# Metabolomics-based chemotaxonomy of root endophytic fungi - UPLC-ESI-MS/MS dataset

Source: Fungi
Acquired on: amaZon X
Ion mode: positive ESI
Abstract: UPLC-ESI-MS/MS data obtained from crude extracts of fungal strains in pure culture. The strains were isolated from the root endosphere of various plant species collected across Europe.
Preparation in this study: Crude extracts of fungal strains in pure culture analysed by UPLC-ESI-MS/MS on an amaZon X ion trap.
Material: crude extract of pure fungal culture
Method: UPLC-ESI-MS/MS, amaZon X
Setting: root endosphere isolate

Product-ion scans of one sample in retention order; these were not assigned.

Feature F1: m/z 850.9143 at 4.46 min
378.0434/25, 380.1155/19, 396.1221/168, 397.1091/92, 397.2907/21, 398.0807/49, 524.9020/15, 558.2451/28, 597.0219/15, 614.9786/17, 649.3365/20, 704.3513/999, 705.3872/663, 706.4119/150, 707.4221/19, 717.0854/14, 721.0528/21, 830.8989/20

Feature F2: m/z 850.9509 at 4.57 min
396.0997/688, 398.9904/356, 441.9586/448, 443.9109/298, 464.9281/530, 514.9595/342, 539.9280/374, 640.8970/838, 679.1781/441, 698.8394/385, 704.3722/999, 704.5664/382, 705.3059/872, 705.5328/418, 706.3657/535, 725.5226/542, 755.8345/315, 804.9927/756

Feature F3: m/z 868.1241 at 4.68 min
236.8039/58, 414.1555/452, 415.0987/215, 416.2026/68, 443.1472/55, 560.1476/69, 634.8663/62, 722.4093/999, 723.3685/684, 724.4276/349, 730.2094/80, 784.8973/68, 792.3027/52, 848.4462/86, 849.1475/83, 850.0236/83, 850.4028/66, 866.4480/988

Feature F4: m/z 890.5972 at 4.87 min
291.9404/192, 292.8784/47, 295.8442/45, 335.8811/33, 345.8719/178, 351.9430/71, 363.9196/27, 375.9157/23, 381.8994/23, 391.8351/160, 411.9122/38, 469.9757/63, 471.0248/88, 471.9086/999, 472.9384/441, 473.8847/55, 654.0941/123, 681.3209/25

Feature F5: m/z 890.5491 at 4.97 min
294.8672/339, 356.8402/397, 372.0221/330, 382.9604/262, 391.9295/458, 419.0529/244, 478.9075/483, 480.8343/286, 536.9993/363, 538.0330/723, 538.7600/327, 539.0114/389, 592.9800/317, 627.1705/614, 653.9911/362, 829.1098/899, 830.0732/999, 831.1567/691

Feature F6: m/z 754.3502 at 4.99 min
682.9634/29, 717.9828/144, 718.9682/102, 719.9861/35, 734.9982/29, 735.9844/999, 736.1639/45, 736.9188/461, 737.1389/21, 737.9217/116, 738.1418/21

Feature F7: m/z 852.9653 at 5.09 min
380.1339/18, 380.3131/20, 381.1501/13, 398.1498/236, 398.3165/16, 399.1198/85, 427.1469/12, 544.3180/12, 560.2106/35, 561.1985/13, 561.4642/13, 705.4464/16, 706.3936/999, 707.3594/648, 707.6298/27, 708.3979/212, 709.4692/19, 836.5225/11

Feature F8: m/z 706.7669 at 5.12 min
366.1339/33, 380.0621/51, 380.2938/36, 381.1248/27, 385.1730/11, 396.1199/14, 398.1630/537, 399.1491/161, 399.3302/15, 400.0922/23, 528.3145/11, 560.2842/999, 560.5516/25, 561.2416/374, 561.4539/62, 562.2648/73, 690.2693/13, 704.3986/20

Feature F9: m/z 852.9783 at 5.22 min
380.1839/40, 398.1392/426, 399.1614/75, 426.0584/23, 561.1665/25, 562.3057/24, 674.2602/31, 705.3408/28, 706.3613/999, 706.5678/236, 707.3593/969, 707.5762/57, 707.8958/19, 708.4243/305, 709.3788/42, 850.4956/76, 851.4236/103

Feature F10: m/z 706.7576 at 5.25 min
251.0841/25, 358.9285/73, 367.1783/44, 380.0704/28, 381.1762/62, 398.1465/637, 399.1213/116, 418.0216/42, 560.2325/999, 561.2028/258, 561.3907/108, 562.1188/30, 562.3998/50, 568.1470/31, 577.6478/40, 687.0143/43, 688.5535/111, 689.3643/89

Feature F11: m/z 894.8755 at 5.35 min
366.1592/157, 398.0690/316, 398.2324/132, 399.1265/171, 400.1618/125, 706.3453/999, 707.3010/286, 708.3178/189, 734.4247/337, 735.3365/198, 748.4031/677, 749.3326/478, 750.3566/178, 764.3790/215, 765.4036/216, 834.4543/910, 835.4826/649, 836.4054/200

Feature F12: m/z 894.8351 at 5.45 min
398.1671/927, 619.1169/551, 625.0530/460, 706.3187/519, 707.3613/437, 708.5460/266, 734.2709/376, 748.5140/388, 750.3962/603, 764.3937/298, 787.6470/341, 807.1789/240, 824.2412/253, 830.3344/363, 834.4489/999, 835.3052/336, 876.1190/287, 879.4594/300
